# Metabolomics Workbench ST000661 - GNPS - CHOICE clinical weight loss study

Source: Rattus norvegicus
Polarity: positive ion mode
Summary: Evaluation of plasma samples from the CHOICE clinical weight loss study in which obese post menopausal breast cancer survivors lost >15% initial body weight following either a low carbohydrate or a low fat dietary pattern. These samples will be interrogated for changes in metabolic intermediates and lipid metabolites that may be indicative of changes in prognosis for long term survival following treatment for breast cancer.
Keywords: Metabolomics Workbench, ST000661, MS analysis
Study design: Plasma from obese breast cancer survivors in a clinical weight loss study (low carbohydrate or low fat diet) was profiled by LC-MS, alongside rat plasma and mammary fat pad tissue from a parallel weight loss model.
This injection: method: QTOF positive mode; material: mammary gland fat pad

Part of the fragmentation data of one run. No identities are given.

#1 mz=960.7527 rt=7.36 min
BIG PEAKS (> 40 %): 960.7493
MID-SIZE PEAKS (10–40 %): 491.3728 / 597.4871 / 613.4821 / 875.7103 / 891.7061
SMALL PEAKS (≤ 10 %): 261.2215 / 277.2162 / 293.2107 / 489.3571 / 505.3511 / 529.3873 / 599.5010 / 611.4665 / 615.4974 / 627.4604 / 631.4921 / 643.4541 / 769.5974 / 784.6086 / 791.6172 / 809.6273 / 873.6965 / 907.6996 / 909.7162 / 924.7288 / 925.7114 / 942.7341

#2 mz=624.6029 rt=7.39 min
BIG PEAKS (> 40 %): 264.2688 / 353.2686 / 589.5098
MID-SIZE PEAKS (10–40 %): 59.0636 / 325.2737 / 326.2770 / 327.2786 / 337.2743 / 338.2771 / 339.2790 / 379.2848 / 547.4720 / 606.5705 / 607.5207
SMALL PEAKS (≤ 10 %): 252.2704 / 263.2355 / 282.2790 / 325.2387 / 327.2545 / 381.3008 / 548.5368 / 587.5081 / 588.5075

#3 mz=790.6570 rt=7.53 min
BIG PEAKS (> 40 %): 184.0727 / 605.5487
MID-SIZE PEAKS (10–40 %): 185.0753 / 264.2680 / 610.5920
SMALL PEAKS (≤ 10 %): 186.0764 / 262.2507 / 387.2886 / 493.3505 / 517.3514 / 575.5002 / 601.5219 / 612.6046 / 628.5981 / 772.6009

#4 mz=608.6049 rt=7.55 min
BIG PEAKS (> 40 %): 262.2536 / 337.2736 / 440.2102 / 495.2634 / 496.2718 / 552.3307 / 573.4908 / 590.5902 / 591.4918
MID-SIZE PEAKS (10–40 %): 264.2684 / 277.2354 / 280.2686 / 311.2626 / 313.2751 / 327.0723 / 328.0863 / 383.1434 / 384.1339 / 551.3143 / 555.9761 / 575.5064 / 590.6100
SMALL PEAKS (≤ 10 %): 71.0929 / 250.2499 / 262.2767 / 264.2843 / 290.2811 / 439.1969

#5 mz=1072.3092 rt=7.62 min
BIG PEAKS (> 40 %): 355.0712 / 371.1025 / 1072.3081
MID-SIZE PEAKS (10–40 %): 281.0522 / 341.0190 / 429.0898 / 445.1210 / 503.1085 / 1037.2729
SMALL PEAKS (≤ 10 %): 207.0325 / 221.0849 / 223.0644 / 267.0001 / 297.0828 / 415.0373 / 519.1390 / 577.1259 / 799.1842 / 815.2160 / 1021.2391 / 1068.9084

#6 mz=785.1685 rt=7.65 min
BIG PEAKS (> 40 %): 264.2695 / 265.2704 / 389.3066 / 604.5956
MID-SIZE PEAKS (10–40 %): 184.0730 / 253.2795 / 266.2752 / 294.3149 / 307.3015 / 392.2907 / 592.5947 / 602.5902 / 606.6082 / 622.6177 / 643.5965
SMALL PEAKS (≤ 10 %): 135.1156 / 264.3244 / 282.2848 / 283.2842 / 315.2658 / 392.3136 / 448.3209 / 591.5916 / 603.5903 / 603.6093 / 605.6150 / 621.5886 / 622.5975

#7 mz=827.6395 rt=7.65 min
BIG PEAKS (> 40 %): 809.6690
MID-SIZE PEAKS (10–40 %): 545.3879 / 629.6071 / 647.6169
SMALL PEAKS (≤ 10 %): 184.0729 / 264.2693 / 265.2708 / 527.3693 / 533.4279 / 615.5016 / 617.6041 / 628.5970 / 646.6226 / 655.5225 / 665.6277

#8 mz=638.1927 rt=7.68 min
BIG PEAKS (> 40 %): 602.5229
MID-SIZE PEAKS (10–40 %): 337.2743 / 338.2777 / 339.2898 / 340.2933 / 603.5267 / 620.5309

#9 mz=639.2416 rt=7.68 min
BIG PEAKS (> 40 %): 603.5240
MID-SIZE PEAKS (10–40 %): 337.2747 / 338.2783 / 339.2828 / 340.2933 / 341.2961 / 604.5236 / 621.5344
SMALL PEAKS (≤ 10 %): 264.2708 / 602.5218 / 602.5976 / 620.5947 / 621.5876 / 622.5395

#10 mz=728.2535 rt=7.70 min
BIG PEAKS (> 40 %): 339.2825 / 390.2759 / 535.9701
MID-SIZE PEAKS (10–40 %): 392.2975

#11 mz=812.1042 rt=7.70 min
BIG PEAKS (> 40 %): 184.0734 / 264.2685 / 602.5846
MID-SIZE PEAKS (10–40 %): 252.2695 / 265.2705 / 282.2770 / 529.3885 / 590.5779 / 604.6094 / 620.6088 / 628.5953 / 629.5991 / 630.6064 / 631.6127 / 641.5869 / 752.5754
SMALL PEAKS (≤ 10 %): 185.0743 / 247.2448 / 266.2779 / 266.2933 / 356.3601 / 380.3609 / 572.5725 / 620.5846 / 649.6208 / 649.6718 / 793.6266 / 809.0732

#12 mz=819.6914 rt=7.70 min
BIG PEAKS (> 40 %): 184.0736 / 634.5847
MID-SIZE PEAKS (10–40 %): 185.0766
SMALL PEAKS (≤ 10 %): 186.0798 / 519.3693 / 520.3683 / 521.3815 / 522.3849 / 545.3802 / 546.3921 / 548.4035 / 575.5097 / 576.5071 / 578.5082 / 602.5212 / 604.5455 / 633.5862 / 636.6259 / 760.6135 / 801.6292 / 802.6340 / 817.0455
